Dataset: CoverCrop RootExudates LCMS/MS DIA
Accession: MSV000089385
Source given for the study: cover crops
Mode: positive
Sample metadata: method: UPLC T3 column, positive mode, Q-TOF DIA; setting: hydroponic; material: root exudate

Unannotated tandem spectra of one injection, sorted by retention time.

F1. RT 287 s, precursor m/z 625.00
50-100%: [523.273, 509.294, 365.194]
20-50%: [581.279, 567.298, 539.304, 537.255, 525.284, 471.347, 443.226, 409.147, 357.204, 307.152, 291.121, 279.094, 212.144, 201.048, 133.088, 84.960]
5-20%: [524.276, 510.297, 362.192]

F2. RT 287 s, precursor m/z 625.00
50-100%: [523.272, 509.292, 365.194]
20-50%: [581.277, 567.298, 539.302, 537.254, 525.284, 524.276, 443.226, 409.148, 362.190, 357.204, 307.152, 291.121, 279.094, 212.143, 201.048, 133.086, 84.960]
5-20%: [569.313, 510.296]

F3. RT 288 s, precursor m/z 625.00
50-100%: [523.272, 509.292, 365.193, 291.121, 212.144]
20-50%: [581.278, 569.315, 539.302, 537.252, 525.284, 524.276, 409.148, 362.191, 307.153, 279.093, 201.048, 133.087, 84.960]
5-20%: [567.301, 483.311, 311.184, 89.060]

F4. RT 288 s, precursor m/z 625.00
50-100%: [523.272, 509.293, 365.194, 291.121]
20-50%: [569.314, 537.253, 525.285, 510.298, 409.148, 362.191, 307.153, 279.095, 212.143, 209.202, 201.048, 177.113, 133.087, 89.060, 84.960]
5-20%: [524.277, 366.198, 91.055]

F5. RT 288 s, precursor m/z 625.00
50-100%: [523.272, 509.293, 365.194]
20-50%: [569.314, 537.255, 525.284, 510.296, 409.147, 362.191, 307.151, 291.121, 212.143, 209.202, 201.048, 133.088]
5-20%: [524.278, 483.309, 366.197, 279.093, 177.113, 89.060, 84.960]

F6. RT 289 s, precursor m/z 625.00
50-100%: [509.293, 365.194, 209.202]
20-50%: [523.272, 307.152]
5-20%: [569.316, 537.254, 525.284, 510.297, 443.226, 409.147, 366.198, 362.191, 291.120, 279.094, 250.142, 212.143, 201.048, 133.086, 127.123, 100.076, 84.960]

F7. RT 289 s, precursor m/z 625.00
50-100%: [509.293, 365.194, 209.202]
20-50%: [523.272, 307.151, 127.123]
5-20%: [537.253, 525.280, 510.298, 443.226, 366.197, 347.183, 279.094, 250.142, 231.171, 210.205, 201.048, 182.154, 133.087, 128.068, 100.076, 84.960]

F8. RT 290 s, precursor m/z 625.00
50-100%: [509.293, 365.194, 209.201]
20-50%: [523.272, 510.296, 307.152, 127.123]
5-20%: [567.300, 537.253, 535.252, 524.275, 366.197, 347.183, 279.094, 257.136, 250.141, 226.159, 210.204, 201.048, 182.154, 100.076, 84.960]

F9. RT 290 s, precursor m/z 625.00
50-100%: [509.293, 365.194, 209.202]
20-50%: [523.273, 510.297, 127.123]
5-20%: [537.253, 535.253, 525.274, 524.276, 366.197, 347.183, 307.152, 279.094, 257.135, 250.141, 226.160, 210.205, 201.048, 182.154, 100.076, 84.960]

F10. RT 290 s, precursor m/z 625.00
50-100%: [509.293, 365.194, 209.202]
20-50%: [523.273, 510.297, 127.123]
5-20%: [567.299, 537.253, 535.252, 525.269, 524.277, 366.197, 347.183, 307.152, 279.093, 210.204, 201.048, 91.055, 84.960]
0-5%: [493.258, 357.209, 257.134]

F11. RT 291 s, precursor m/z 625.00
50-100%: [509.293, 365.194, 209.202]
20-50%: [523.273, 510.297, 127.123]
5-20%: [567.298, 537.253, 535.252, 525.270, 524.277, 366.197, 357.206, 347.182, 307.152, 279.094, 210.205, 201.048, 91.054, 84.960]
0-5%: [257.136, 133.087]

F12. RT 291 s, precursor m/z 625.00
50-100%: [509.294, 365.194, 209.202]
20-50%: [523.273, 127.123]
5-20%: [600.247, 537.254, 524.277, 510.297, 366.198, 357.205, 351.088, 347.183, 307.153, 279.094, 210.205, 201.049, 91.055, 84.960]
0-5%: [525.274, 381.173, 311.183]

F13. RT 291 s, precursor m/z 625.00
50-100%: [509.293, 365.194]
20-50%: [523.272, 209.202]
5-20%: [600.245, 537.254, 524.276, 524.210, 510.296, 473.364, 366.197, 351.087, 347.184, 307.152, 279.093, 214.158, 210.205, 201.048, 127.123, 91.054, 84.960]
0-5%: [209.120]

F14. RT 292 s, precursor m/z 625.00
50-100%: [509.293, 365.193]
20-50%: [523.272, 209.202]
5-20%: [600.245, 537.253, 524.275, 524.210, 510.297, 366.197, 351.088, 347.183, 311.183, 307.152, 279.094, 214.158, 209.118, 201.048, 127.123, 105.070, 91.055, 84.960]

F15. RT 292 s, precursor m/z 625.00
50-100%: [509.294, 365.194]
20-50%: [523.273, 307.152]
5-20%: [600.246, 537.255, 524.277, 510.297, 463.251, 366.197, 347.184, 279.094, 214.158, 209.202, 201.049, 199.138, 181.087, 147.081, 127.123, 91.055, 84.960, 77.039]

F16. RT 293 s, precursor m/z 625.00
50-100%: [509.294, 365.194]
20-50%: [523.273]
5-20%: [616.276, 600.244, 537.254, 524.277, 510.298, 487.340, 463.251, 366.198, 347.184, 307.152, 279.093, 214.157, 209.202, 201.049, 181.086, 147.081, 105.034, 84.960, 77.039]

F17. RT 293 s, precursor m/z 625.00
50-100%: [509.293, 365.194]
20-50%: [523.272]
5-20%: [616.275, 600.244, 537.257, 524.276, 510.296, 463.250, 366.197, 351.087, 347.183, 307.152, 279.095, 233.202, 214.156, 201.048, 151.122, 147.081, 105.034, 84.960, 77.039]

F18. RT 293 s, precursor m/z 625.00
50-100%: [509.293, 365.194]
20-50%: [523.273, 233.202]
5-20%: [616.276, 601.248, 600.244, 537.257, 524.276, 510.297, 463.251, 366.197, 347.183, 311.183, 307.153, 279.094, 201.049, 151.123, 105.034, 84.960, 77.039, 69.045]

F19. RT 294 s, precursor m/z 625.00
50-100%: [365.194, 233.202]
20-50%: [523.273, 509.294, 151.123]
5-20%: [616.276, 600.245, 510.298, 463.250, 389.214, 366.198, 347.184, 311.183, 307.152, 279.094, 234.206, 201.049, 181.087, 105.034, 84.960, 77.039, 69.045]

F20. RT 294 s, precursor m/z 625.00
50-100%: [365.194, 233.202, 151.123]
20-50%: [523.272, 307.152, 69.045]
5-20%: [600.244, 509.293, 389.214, 384.204, 366.198, 347.184, 311.184, 291.121, 279.093, 234.205, 201.049, 181.087, 147.081, 105.034, 84.960, 77.039]

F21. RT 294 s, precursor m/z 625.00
50-100%: [365.194, 233.202, 151.123]
20-50%: [311.184, 307.152, 69.045]
5-20%: [567.297, 523.272, 480.184, 453.174, 389.214, 384.204, 366.198, 347.182, 279.093, 234.205, 201.048, 181.085, 147.081, 105.034, 84.960, 77.039]

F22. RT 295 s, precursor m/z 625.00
50-100%: [233.202, 151.123]
20-50%: [453.174, 365.194, 311.183, 307.152, 69.045]
5-20%: [613.340, 569.311, 567.299, 553.319, 480.185, 389.214, 384.204, 366.198, 279.095, 267.162, 234.205, 201.048, 147.080, 133.088, 84.960]

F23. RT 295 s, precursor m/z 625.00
50-100%: [233.202, 151.123]
20-50%: [453.173, 365.194, 69.045]
5-20%: [613.339, 569.313, 567.299, 553.320, 389.214, 384.706, 384.204, 366.198, 311.184, 307.152, 279.094, 267.163, 234.205, 201.048, 152.126, 133.087, 84.960]

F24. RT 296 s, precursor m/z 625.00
50-100%: [233.202, 151.123]
20-50%: [453.174, 365.194, 69.045]
5-20%: [613.341, 569.313, 567.300, 553.320, 537.343, 384.706, 384.204, 311.184, 307.152, 279.094, 234.205, 201.048, 193.050, 152.126, 133.087, 84.960]
0-5%: [525.289]

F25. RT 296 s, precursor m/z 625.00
50-100%: [233.202, 151.123]
20-50%: [453.174, 365.194, 69.045]
5-20%: [569.313, 567.299, 553.320, 537.342, 467.152, 454.178, 389.147, 384.204, 307.152, 234.206, 201.048, 193.051, 152.126, 133.088]
0-5%: [583.330, 386.196, 247.170]

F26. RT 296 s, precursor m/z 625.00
50-100%: [233.202, 151.124]
20-50%: [453.174, 365.194, 69.045]
5-20%: [583.328, 567.299, 553.319, 537.342, 467.152, 454.177, 389.147, 386.197, 384.204, 307.153, 279.093, 247.170, 234.205, 201.048, 193.050, 152.126, 91.055]

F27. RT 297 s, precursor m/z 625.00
50-100%: [233.202, 151.123]
20-50%: [537.342, 453.173, 386.197, 365.194, 69.045]
5-20%: [567.299, 553.318, 467.152, 389.146, 372.216, 307.152, 279.094, 265.180, 247.169, 234.205, 201.048, 193.050, 119.086, 105.070, 91.055]

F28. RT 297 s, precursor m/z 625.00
50-100%: [386.196, 365.194, 233.202, 151.123]
20-50%: [567.299, 553.319, 537.342, 467.153, 453.174, 389.146, 387.200, 247.169, 69.045]
5-20%: [372.217, 311.183, 307.152, 302.213, 279.094, 265.180, 234.206, 201.048, 105.070]

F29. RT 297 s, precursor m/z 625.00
50-100%: [386.197, 365.194, 233.202]
20-50%: [567.299, 553.320, 537.342, 453.174, 387.200, 311.183, 307.152, 302.212, 151.124]
5-20%: [581.281, 389.146, 279.094, 267.161, 247.169, 201.047, 186.092, 119.086, 91.055, 84.960]

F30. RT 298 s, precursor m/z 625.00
50-100%: [553.319, 386.196, 365.193, 302.212]
20-50%: [567.299, 453.174, 387.199, 378.228, 311.183, 307.152, 233.202, 186.092, 151.123]
5-20%: [581.279, 554.323, 389.145, 326.176, 279.094, 267.161, 201.049, 91.055, 84.960]

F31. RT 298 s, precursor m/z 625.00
50-100%: [567.299, 553.319, 386.197, 378.227, 365.194, 311.183, 302.212]
20-50%: [581.281, 554.322, 453.173, 326.176, 307.152, 279.094, 267.163, 233.202, 201.048, 84.960]
5-20%: [387.199, 303.216, 186.091, 115.055, 91.054]

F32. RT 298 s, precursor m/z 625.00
50-100%: [553.319, 365.194, 326.175]
20-50%: [567.299, 554.322, 453.174, 386.197, 378.227, 311.183, 307.152, 302.212]
5-20%: [581.279, 366.197, 327.179, 279.093, 267.162, 233.202, 201.048, 185.085, 115.054, 91.054, 84.960]

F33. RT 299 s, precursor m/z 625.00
50-100%: [553.320, 326.176]
20-50%: [567.300, 554.323, 453.175, 365.194]
5-20%: [581.280, 386.198, 378.228, 366.198, 327.179, 311.184, 307.152, 302.213, 279.094, 267.163, 226.159, 201.048, 185.084, 115.055, 91.055, 84.960]

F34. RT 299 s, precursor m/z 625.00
50-100%: [553.319, 326.175]
20-50%: [567.299, 554.323, 365.194]
5-20%: [581.278, 569.296, 568.302, 467.155, 453.173, 378.228, 366.196, 327.178, 307.153, 302.212, 279.094, 267.163, 226.159, 201.048, 91.055, 84.960]
0-5%: [311.184]

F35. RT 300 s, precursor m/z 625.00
50-100%: [553.319]
20-50%: [567.298, 554.323, 365.193, 326.176]
5-20%: [581.278, 569.295, 568.301, 568.237, 555.325, 467.154, 453.173, 366.198, 327.179, 307.152, 279.094, 267.162, 226.159, 201.048, 185.085, 91.054, 84.960]

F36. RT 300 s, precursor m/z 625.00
50-100%: [567.299, 553.320, 365.194]
20-50%: [554.323, 326.176]
5-20%: [581.279, 568.301, 568.237, 467.152, 453.174, 366.197, 347.183, 311.055, 307.153, 279.094, 267.163, 226.160, 224.144, 209.120, 201.048, 91.055, 84.960]

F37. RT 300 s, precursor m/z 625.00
50-100%: [567.299, 553.319, 365.193]
20-50%: [554.322]
5-20%: [581.280, 568.301, 568.236, 445.204, 405.191, 369.169, 366.197, 326.175, 311.056, 307.152, 279.094, 226.159, 224.144, 209.120, 208.112, 201.048, 91.054, 84.960]

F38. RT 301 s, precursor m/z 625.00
50-100%: [567.299, 553.320, 365.194]
20-50%: [554.323, 445.204]
5-20%: [581.282, 569.302, 568.303, 568.237, 406.215, 405.190, 366.197, 347.185, 307.153, 279.093, 224.144, 209.120, 208.112, 201.048, 133.088, 91.055, 84.961]

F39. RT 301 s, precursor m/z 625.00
50-100%: [553.319, 365.194]
20-50%: [567.299, 554.323, 445.205]
5-20%: [581.282, 569.307, 568.302, 568.237, 406.718, 406.216, 405.189, 366.197, 347.183, 307.152, 279.093, 224.144, 208.113, 201.048, 133.086, 91.055, 84.960]

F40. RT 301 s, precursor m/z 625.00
50-100%: [553.319, 365.193]
20-50%: [567.298, 554.323, 406.216]
5-20%: [613.339, 581.283, 569.305, 568.301, 568.239, 537.289, 445.204, 406.718, 405.189, 366.197, 347.184, 307.152, 279.093, 201.048, 133.087, 91.055, 84.960]

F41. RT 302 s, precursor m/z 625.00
50-100%: [553.319, 365.193]
20-50%: [567.298, 554.322, 406.216]
5-20%: [613.339, 581.282, 569.308, 568.302, 445.204, 406.718, 405.190, 403.206, 366.196, 347.183, 307.152, 279.094, 201.048, 171.066, 133.087, 89.060, 84.960]

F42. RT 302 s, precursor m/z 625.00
50-100%: [553.319, 365.194]
20-50%: [567.299, 554.322, 406.216]
5-20%: [613.340, 581.281, 569.308, 568.302, 406.719, 405.191, 403.205, 366.197, 347.183, 307.152, 281.222, 279.094, 201.048, 171.066, 133.087, 89.060, 84.960]

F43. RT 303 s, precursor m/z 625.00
50-100%: [567.299, 553.319, 406.216, 365.194]
20-50%: [554.323]
5-20%: [613.340, 600.245, 581.282, 569.307, 568.300, 406.718, 405.190, 403.204, 366.197, 315.179, 307.152, 281.223, 279.094, 201.048, 171.066, 133.088, 84.960]

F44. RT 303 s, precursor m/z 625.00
50-100%: [567.299, 553.319, 365.194]
20-50%: [406.216, 405.191, 315.178, 307.152, 171.066]
5-20%: [613.339, 600.246, 581.282, 569.309, 568.303, 554.323, 442.294, 366.198, 347.183, 281.223, 279.093, 201.048, 133.087, 84.960]

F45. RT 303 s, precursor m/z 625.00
50-100%: [365.194]
20-50%: [567.298, 553.318, 405.189, 315.178, 307.152, 171.066]
5-20%: [611.325, 600.244, 597.346, 581.289, 447.128, 442.295, 406.215, 366.196, 347.184, 281.223, 279.094, 207.067, 201.048, 133.087, 84.960]

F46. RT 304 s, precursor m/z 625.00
50-100%: [365.194]
20-50%: [307.152, 171.066]
5-20%: [611.326, 600.245, 597.345, 567.298, 524.212, 507.275, 497.200, 442.296, 433.239, 405.190, 366.197, 347.183, 315.179, 281.223, 279.094, 207.065, 201.049, 149.024, 84.960]

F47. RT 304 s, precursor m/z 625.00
50-100%: [365.194]
20-50%: [366.198, 307.153]
5-20%: [611.325, 600.246, 597.346, 567.299, 507.276, 497.199, 433.238, 427.268, 405.190, 347.183, 315.178, 281.223, 279.094, 207.066, 201.048, 171.065, 112.113, 91.055, 84.960]

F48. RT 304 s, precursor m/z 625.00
50-100%: [365.193]
20-50%: [497.200, 307.152]
5-20%: [611.324, 597.345, 511.179, 507.277, 433.240, 427.268, 405.189, 366.197, 347.183, 281.222, 279.094, 201.048, 193.051, 171.066, 112.112, 84.960]
0-5%: [557.164, 207.065, 91.054]

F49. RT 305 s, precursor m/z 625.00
50-100%: [365.194]
20-50%: [611.325, 597.345, 497.200, 433.240, 307.152]
5-20%: [511.179, 507.277, 498.204, 427.266, 405.190, 366.197, 347.181, 333.178, 311.183, 279.094, 214.158, 201.048, 193.050, 171.066, 112.112, 84.960]

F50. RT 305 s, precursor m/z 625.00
50-100%: [497.200, 365.193]
20-50%: [611.324, 597.345, 511.179, 498.203, 433.240, 311.183, 193.050]
5-20%: [551.303, 427.267, 405.190, 366.197, 347.183, 333.178, 307.153, 279.094, 214.160, 201.048, 199.137, 171.065, 84.960]

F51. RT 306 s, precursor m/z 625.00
50-100%: [497.200]
20-50%: [611.326, 597.345, 511.179, 498.205, 365.194, 333.179, 311.183, 214.159, 193.050]
5-20%: [551.302, 433.239, 427.268, 405.190, 366.198, 307.152, 279.093, 267.158, 201.048, 199.136, 171.066, 84.960]

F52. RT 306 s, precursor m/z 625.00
50-100%: [597.346, 497.199, 333.178, 311.183]
20-50%: [611.324, 511.179, 498.203, 365.193, 279.094, 214.158, 201.048, 199.136, 193.050, 84.960]
5-20%: [598.350, 421.111, 405.189, 307.151, 267.158, 229.048, 207.067, 91.054]

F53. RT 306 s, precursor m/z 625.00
50-100%: [597.345, 497.200, 333.179, 311.184]
20-50%: [611.325, 598.349, 511.179, 405.191, 365.194, 307.152, 279.094, 214.159, 207.066, 201.048, 84.960]
5-20%: [421.113, 418.331, 334.187, 229.048, 199.138, 193.051, 91.055]

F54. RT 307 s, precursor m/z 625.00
50-100%: [597.346]
20-50%: [611.325, 598.349, 365.194, 333.179, 311.184]
5-20%: [613.326, 511.180, 497.199, 421.111, 418.332, 405.190, 342.170, 334.196, 307.153, 279.093, 229.048, 214.157, 207.066, 201.048, 149.024, 84.960]

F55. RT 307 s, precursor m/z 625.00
50-100%: [597.346]
20-50%: [611.325, 598.350]
5-20%: [613.325, 612.329, 612.262, 599.352, 575.364, 497.201, 428.230, 405.189, 365.194, 344.222, 342.171, 333.179, 311.184, 307.153, 279.094, 207.066, 201.048, 133.087, 84.960]

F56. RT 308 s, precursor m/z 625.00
50-100%: [597.346]
20-50%: [611.325, 598.349]
5-20%: [613.326, 612.329, 612.263, 599.352, 575.363, 497.200, 428.230, 365.193, 342.170, 333.180, 307.153, 279.093, 201.048, 133.087, 84.960]
0-5%: [428.731, 311.185, 226.160, 207.066]

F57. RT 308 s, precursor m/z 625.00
50-100%: [597.346]
20-50%: [611.325, 598.350, 428.230]
5-20%: [613.330, 612.328, 612.262, 599.353, 575.364, 497.199, 428.731, 427.268, 365.193, 342.171, 311.184, 307.153, 279.094, 226.160, 207.067, 201.048, 133.087, 84.960]

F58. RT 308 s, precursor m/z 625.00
50-100%: [597.346]
20-50%: [611.324, 598.349, 497.200, 428.731, 428.230, 365.193]
5-20%: [619.385, 613.333, 612.327, 612.262, 511.180, 427.268, 425.225, 342.170, 311.184, 307.153, 279.094, 226.160, 201.048, 133.086, 84.960]

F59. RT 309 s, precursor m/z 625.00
50-100%: [611.325, 597.346, 497.200, 428.230]
20-50%: [613.336, 612.264, 598.349, 428.732, 427.267, 365.193, 311.184, 307.153, 133.087]
5-20%: [619.385, 612.328, 511.180, 481.276, 429.230, 279.094, 226.160, 201.049, 84.960]

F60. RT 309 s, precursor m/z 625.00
50-100%: [611.324, 597.345, 428.230]
20-50%: [613.334, 612.263, 598.350, 511.179, 497.200, 428.731, 365.193, 311.184, 307.152, 201.049]
5-20%: [619.385, 612.328, 481.275, 435.220, 427.266, 279.094, 226.160, 133.087, 84.960]

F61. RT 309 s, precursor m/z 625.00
50-100%: [597.346]
20-50%: [611.325, 598.350, 428.231, 365.193, 311.183]
5-20%: [613.332, 612.329, 612.263, 511.178, 499.266, 497.200, 481.275, 435.220, 428.730, 427.268, 307.152, 279.094, 226.160, 201.049, 133.087, 84.960]

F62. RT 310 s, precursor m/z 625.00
50-100%: [597.346]
20-50%: [611.324, 598.349, 365.193]
5-20%: [613.327, 612.329, 581.315, 511.178, 497.199, 481.277, 428.232, 427.266, 366.196, 357.203, 311.183, 307.152, 279.093, 226.159, 210.128, 201.048, 133.087, 84.960]

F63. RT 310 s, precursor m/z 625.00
50-100%: [597.346]
20-50%: [611.326, 598.349, 365.194]
5-20%: [613.324, 612.329, 599.351, 581.314, 481.276, 427.267, 366.197, 357.204, 331.192, 311.183, 307.154, 279.093, 226.160, 211.136, 210.128, 201.048, 84.960]
0-5%: [347.185]
